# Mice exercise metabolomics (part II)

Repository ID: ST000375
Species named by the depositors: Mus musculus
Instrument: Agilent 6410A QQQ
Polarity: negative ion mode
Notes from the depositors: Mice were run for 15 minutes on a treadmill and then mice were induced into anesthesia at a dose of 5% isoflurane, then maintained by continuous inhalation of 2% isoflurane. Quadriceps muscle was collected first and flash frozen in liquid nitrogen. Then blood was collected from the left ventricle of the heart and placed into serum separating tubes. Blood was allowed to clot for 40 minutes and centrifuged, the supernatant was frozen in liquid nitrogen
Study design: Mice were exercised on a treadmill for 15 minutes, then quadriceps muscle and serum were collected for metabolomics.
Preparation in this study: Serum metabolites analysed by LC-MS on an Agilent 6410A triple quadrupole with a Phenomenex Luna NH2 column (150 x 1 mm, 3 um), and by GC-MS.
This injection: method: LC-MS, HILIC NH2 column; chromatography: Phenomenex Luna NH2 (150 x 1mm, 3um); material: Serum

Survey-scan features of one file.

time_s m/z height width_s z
1738 143.111 1.2e3 31 -
1739 195.041 8.0e2 11 -
1739 327.024 7.9e2 6 -
1740 233.929 2.2e3 81 -
1740 330.983 1.1e3 10 -
1741 227.205 1.8e3 63 -
1741 255.823 8.0e2 6 -
1742 136.941 1.4e3 38 -
1742 271.092 9.1e2 21 -
1743 724.488 1.3e3 125 -
1744 176.050 2.4e3 53 -
1744 171.143 1.9e3 24 -
1744 177.045 1.3e3 44 -
1745 157.128 2.6e3 77 -
1745 336.903 1.9e3 30 1
1745 193.059 1.8e3 48 -
1746 265.152 3.5e3 48 -
1746 271.161 8.8e2 18 -
1747 272.887 1.9e3 57 -
1747 143.114 1.5e3 20 -
1747 199.177 1.2e3 12 -
1747 712.485 9.4e2 75 -
1748 208.076 1.9e3 37 -
1748 235.186 1.4e3 46 -
1748 293.182 9.0e2 23 -
1749 248.048 1.3e3 29 -
1749 330.977 9.9e2 23 -
1750 249.041 3.7e3 57 -
1750 176.048 2.2e3 19 -
1751 257.927 9.1e2 40 -
1751 314.907 8.7e2 8 -
1751 380.978 8.0e2 26 -
1752 725.495 1.9e3 164 2
1752 332.920 1.0e3 88 -
1752 160.846 9.0e2 34 -
1752 174.061 7.9e2 21 -
1754 194.908 3.0e3 19 -
1754 193.056 1.5e3 10 -
1755 214.918 1.1e3 31 -
1757 230.990 8.5e2 25 -
1758 234.005 9.1e2 18 -
1759 171.141 1.8e3 18 -
1760 713.494 9.0e2 111 -
1761 157.125 2.0e3 9 -
1761 197.808 1.6e3 7 -
1761 143.110 1.5e3 19 -
1762 257.930 9.2e2 50 -
1763 195.813 1.6e3 15 -
1763 248.046 1.5e3 13 -
1763 209.071 9.7e2 32 -
1763 345.093 8.3e2 25 -
1766 325.024 1.6e3 63 -
1766 227.204 1.6e3 16 -
1766 314.911 1.0e3 51 -
1767 271.162 8.1e2 17 -
1768 292.895 1.1e3 64 -
1769 256.241 1.3e3 94 -
1769 274.056 1.2e3 110 -
1769 329.097 8.3e2 47 -
1770 330.979 1.2e3 24 -
1771 143.113 1.5e3 4 -
1772 336.905 1.8e3 5 -
1772 287.919 1.2e3 9 -
1773 194.910 3.4e3 105 -
1773 258.924 2.9e3 188 -
1774 330.985 9.7e2 7 -
1775 176.050 2.7e3 36 -
1775 208.075 2.0e3 74 -
1775 115.080 1.5e3 49 -
1777 199.810 1.0e3 8 -
1777 380.982 8.8e2 41 -
1777 121.035 8.2e2 32 -
1777 544.968 7.8e2 33 -
1778 271.089 8.6e2 13 -
1779 119.034 2.4e3 38 -
1779 171.143 1.8e3 38 -
1779 143.112 1.4e3 23 -
1779 241.222 8.2e2 17 -
1780 235.187 1.3e3 16 -
1780 130.997 8.4e2 16 -
1781 712.486 7.8e2 24 -
1782 193.059 1.7e3 19 -
1782 726.503 1.2e3 96 -
1783 214.918 9.8e2 27 -
1783 430.976 8.7e2 34 -
1783 230.990 8.3e2 17 -
1784 199.174 1.3e3 56 -
1785 234.926 2.1e3 17 -
1785 280.992 9.2e2 20 -
1786 195.815 1.7e3 38 -
1786 234.007 9.2e2 17 -
1787 288.913 3.8e3 188 -
1787 283.268 3.1e3 28 1
1787 157.128 2.6e3 29 -
1787 173.963 9.5e2 23 -
1789 417.077 1.4e3 60 -
1789 209.071 1.0e3 15 -
1789 738.503 9.4e2 53 -
1790 287.914 1.5e3 203 -
1793 209.939 1.5e3 38 -
1793 173.961 1.1e3 55 -
1793 280.986 1.0e3 10 -
1793 790.536 8.2e2 15 -
1795 271.161 8.6e2 52 -
1797 197.812 1.8e3 60 -
1797 263.060 1.3e3 35 -
1797 345.094 8.0e2 29 -
1799 235.185 1.4e3 28 -
1799 160.847 1.0e3 18 -
1801 176.049 2.4e3 23 -
1801 284.272 8.0e2 38 -
1802 272.887 1.4e3 24 -
1803 330.975 9.8e2 41 -
1803 790.539 9.1e2 35 -
1804 171.143 1.5e3 13 -
1805 157.126 2.4e3 44 -
1806 234.926 1.8e3 50 -
1806 494.971 9.7e2 52 -
1808 136.938 1.4e3 8 -
1808 230.992 8.2e2 16 -
1809 199.173 1.3e3 36 -
1809 214.918 8.4e2 18 -
1810 280.990 9.9e2 19 -
1811 325.022 1.5e3 14 -
1811 174.060 8.6e2 11 -
1812 283.268 2.9e3 33 -
1812 209.938 1.5e3 22 -
1812 263.056 1.2e3 13 -
1814 115.080 1.6e3 25 -
1815 143.111 1.8e3 76 -
1815 336.902 1.7e3 66 -
1815 130.994 8.1e2 13 -
1818 265.151 2.2e3 49 -
1818 193.057 1.9e3 36 -
1818 209.940 1.5e3 8 -
1818 325.026 1.4e3 7 -
1821 329.094 8.8e2 29 -
1821 311.916 8.2e2 29 -
1824 124.011 1.0e3 75 -
1825 274.056 1.3e3 41 -
1826 174.958 1.2e3 81 -
1826 160.844 8.1e2 39 -
1826 136.896 7.9e2 19 -
1827 162.841 1.1e3 22 -
1827 314.909 1.1e3 55 -
1829 744.955 1.0e3 132 -
1829 214.917 9.1e2 27 -
1829 326.029 8.0e2 10 -
1830 195.814 1.6e3 31 -
1830 263.057 1.2e3 13 -
1831 176.047 2.4e3 21 -
1832 197.810 2.1e3 60 -
1832 233.928 1.8e3 48 -
1832 248.049 1.3e3 8 -
1833 209.937 1.5e3 15 -
1834 257.930 8.2e2 13 -
1836 230.990 8.5e2 26 -
1836 364.889 8.2e2 6 -
1839 129.096 8.9e2 37 -
1840 272.887 1.5e3 89 -
1841 271.089 8.1e2 70 -
1842 196.907 9.7e2 15 -
1843 310.903 9.8e2 25 -
1843 180.994 8.4e2 41 -
1844 176.048 2.5e3 95 -
1846 130.996 9.4e2 30 -
1847 193.058 2.0e3 50 1
1848 199.175 1.0e3 30 -
1848 271.160 8.6e2 15 -
1849 330.981 1.0e3 12 -
1851 330.920 1.4e3 16 -
1853 263.060 1.6e3 37 -
1854 312.911 1.9e3 148 -
1855 171.142 2.0e3 59 -
1855 197.814 1.9e3 17 -
1855 235.185 1.3e3 48 -
1859 230.991 9.4e2 11 -
1860 248.046 1.5e3 25 -
1861 417.075 1.3e3 35 -
1861 214.919 9.6e2 34 -
1862 233.931 1.5e3 8 -
1862 271.161 1.0e3 21 -
1863 195.814 1.7e3 54 -
1864 162.842 9.4e2 37 -
1866 177.045 1.3e3 90 -
1868 199.807 1.3e3 81 -
1868 263.057 1.2e3 5 -
1868 136.938 1.2e3 90 -
1868 310.905 7.8e2 57 -
1869 256.241 1.2e3 35 -
1870 227.204 1.3e3 118 -
1871 248.049 1.2e3 9 -
1871 136.942 1.1e3 22 -
1871 160.846 9.0e2 79 -
1871 292.896 8.1e2 12 -
1875 744.954 8.6e2 55 -
1876 280.989 8.3e2 86 -
1877 253.022 8.3e2 23 -
1879 121.033 9.8e2 65 -
1879 130.996 8.5e2 78 -
1882 115.079 1.6e3 56 -
1882 364.891 1.1e3 103 -
1882 271.086 9.5e2 43 -
1883 330.921 1.4e3 47 -
1884 143.110 1.7e3 48 -
1884 256.239 1.1e3 17 -
1884 214.916 8.1e2 18 -
1886 261.060 3.1e3 177 1
1886 325.023 1.7e3 70 -
1886 230.989 9.9e2 41 -
1887 171.141 2.1e3 91 -
1889 193.057 2.1e3 54 -
1889 209.070 1.1e3 34 -
1890 235.183 1.1e3 30 -
1894 195.812 1.8e3 16 -
1895 250.984 7.8e2 17 -
1897 339.037 1.5e3 208 -
1897 263.057 1.4e3 51 -
1897 177.044 1.3e3 26 -
1898 329.096 8.4e2 54 -
1899 194.908 2.3e3 82 -
1899 196.906 7.9e2 50 -
1900 174.958 9.8e2 24 -
1900 214.917 8.6e2 46 -
1901 197.812 2.0e3 16 -
1903 325.025 1.4e3 14 -
1903 180.994 8.7e2 41 -
1904 327.019 8.1e2 9 -
1905 287.917 1.1e3 14 -
1906 235.182 1.1e3 12 -
1906 713.493 8.1e2 53 -
1907 209.073 1.0e3 19 -
1907 330.084 8.9e2 29 -
1907 345.091 8.7e2 7 -
1908 256.239 1.3e3 31 -
1908 121.031 9.4e2 57 -
1908 327.023 8.3e2 23 -
1910 345.093 1.0e3 92 -
1913 227.202 1.1e3 8 -
1915 330.922 1.5e3 51 -
1915 345.091 9.7e2 13 -
1916 285.104 3.1e3 194 -
1916 230.987 1.1e3 7 -
1918 261.059 3.1e3 53 -
1919 417.075 1.7e3 114 -
1919 141.020 7.9e2 34 -
1920 177.044 1.0e3 16 -
1921 234.924 1.5e3 39 -
1921 209.071 8.3e2 6 -
1921 234.007 8.1e2 7 -
1922 193.056 1.9e3 10 -
1925 230.989 8.2e2 5 -
1926 143.107 1.3e3 5 -
1926 199.172 1.1e3 63 -
1926 332.918 9.1e2 24 -
1926 174.959 9.1e2 32 -
1927 292.892 1.0e3 13 -
1928 211.934 7.9e2 40 -
1929 115.078 1.4e3 32 -
1930 235.183 1.2e3 32 -
1931 180.990 8.1e2 13 -
1931 271.090 8.0e2 19 -
1933 283.267 3.2e3 123 -
1933 143.109 1.8e3 10 -
1933 233.924 1.4e3 24 -
1933 329.092 8.0e2 8 -
1934 136.891 8.1e2 15 -
1935 227.202 1.2e3 13 -
1935 272.884 1.0e3 36 -
1937 130.993 1.0e3 26 -
1938 234.924 1.7e3 24 -
1939 197.809 2.2e3 43 -
1939 263.056 1.5e3 23 -
1939 195.038 8.7e2 22 -
1939 334.152 8.7e2 12 -
1940 248.046 1.9e3 73 -
1941 325.021 1.7e3 43 -
1942 325.025 1.3e3 7 -
1942 199.174 9.6e2 16 -
1943 195.813 2.0e3 28 -
1943 209.071 9.5e2 13 -
1944 326.030 7.9e2 35 -
1945 209.937 1.4e3 117 -
1945 271.159 9.4e2 68 -
1946 143.110 1.4e3 18 -
1946 274.054 1.4e3 110 -
1946 265.152 9.5e2 7 -
1946 180.994 8.2e2 15 -
1947 177.045 1.1e3 10 -
1948 199.171 9.7e2 12 -
1950 208.072 1.7e3 32 -
1950 345.090 1.1e3 25 -
1950 271.087 8.6e2 23 -
1951 209.072 9.8e2 7 -
1952 157.126 2.6e3 118 -
1953 174.956 8.2e2 8 -
1954 265.149 9.7e2 8 -
1961 325.027 1.4e3 10 -
1961 180.996 8.6e2 6 -
1966 171.140 1.6e3 18 -
1966 162.840 8.9e2 5 -
1966 329.095 8.2e2 10 -
1967 176.046 2.1e3 5 -
1967 134.895 1.5e3 5 -
1968 209.070 1.0e3 29 -
1968 130.993 9.3e2 5 -
1969 330.920 9.8e2 5 -
1970 143.110 1.8e3 43 -
1970 235.184 1.1e3 12 -
1970 272.886 9.4e2 12 -
1971 194.908 1.9e3 34 -
1971 209.938 1.0e3 14 -
1971 177.045 9.3e2 16 -
1971 330.083 8.9e2 22 -
1972 283.269 2.9e3 8 -
1972 196.905 9.7e2 27 -
1973 330.925 1.2e3 9 -
1974 274.053 1.4e3 19 -
1975 364.894 8.6e2 7 -
1976 314.909 9.0e2 19 -
1977 241.220 8.2e2 34 -
1978 176.047 2.8e3 125 -
1979 180.991 9.5e2 12 -
1979 744.953 8.3e2 106 -
1981 171.142 1.5e3 31 -
1982 235.181 1.2e3 9 -
1982 230.986 9.5e2 12 -
1987 256.238 1.2e3 15 -
1987 280.987 1.1e3 44 -
1987 130.997 9.6e2 12 -
1988 195.812 1.7e3 25 -
1989 208.073 2.0e3 30 -
1989 230.989 1.1e3 63 -
1991 314.905 8.4e2 15 -
1992 193.057 1.9e3 35 -
1992 248.048 1.5e3 13 -
1992 417.078 1.1e3 10 -
1992 174.958 9.3e2 35 -
1992 271.159 8.8e2 36 -
1994 272.883 9.4e2 8 -
1995 271.089 8.0e2 7 -
1996 141.021 9.2e2 12 -
1996 173.960 8.0e2 61 -
1997 115.079 1.2e3 38 -
1997 209.072 1.1e3 13 -
1998 130.995 1.1e3 19 -
1998 329.097 7.9e2 26 -
1999 211.066 9.4e2 57 -
2000 274.054 1.8e3 61 -
2000 327.022 8.7e2 17 -
2001 180.992 1.0e3 42 -
2002 177.045 1.1e3 10 -
2003 284.268 9.3e2 18 -
2003 356.993 8.8e2 11 -
2007 208.074 1.9e3 60 -
2007 209.068 9.5e2 21 -
2007 284.272 9.2e2 6 -
2009 209.937 1.3e3 36 -
2009 241.219 9.5e2 67 -
2010 124.007 8.2e2 10 -
2012 250.984 8.4e2 6 -
2016 134.897 1.9e3 109 -
2016 234.925 1.6e3 70 -
2017 196.903 8.5e2 7 -
2018 174.959 8.8e2 14 -
2019 193.056 1.9e3 26 -
2020 232.999 9.5e2 7 -
2020 141.019 9.3e2 40 -
2021 177.046 1.1e3 17 -
2022 194.908 1.8e3 93 1
2022 162.842 8.2e2 54 -
2023 233.927 1.5e3 133 -
2024 258.923 2.4e3 90 -
2024 325.022 1.8e3 74 -
2025 265.149 9.1e2 24 -
2026 326.030 9.5e2 16 -
2027 234.002 9.6e2 9 -
2029 124.010 1.1e3 54 -
2031 121.030 8.9e2 12 -
2033 199.173 1.2e3 40 -
2035 314.907 8.2e2 39 -
2036 234.926 1.5e3 4 -
2037 326.033 8.6e2 11 -
2039 209.069 1.0e3 42 -
2040 327.019 1.0e3 38 -
2041 234.923 1.1e3 4 -
2041 129.094 1.0e3 29 -
2042 280.987 9.8e2 33 -
2042 250.038 8.5e2 5 -
2042 141.017 7.8e2 8 -
2044 274.052 1.4e3 11 -
2044 136.937 1.1e3 58 -
2044 806.989 8.0e2 92 -
2046 141.019 1.2e3 28 -
2046 316.065 8.7e2 65 -
2049 364.890 8.1e2 40 -
2051 227.203 1.2e3 35 -
2053 330.082 7.9e2 34 -
2055 250.042 7.9e2 13 -
2057 329.096 1.0e3 26 -
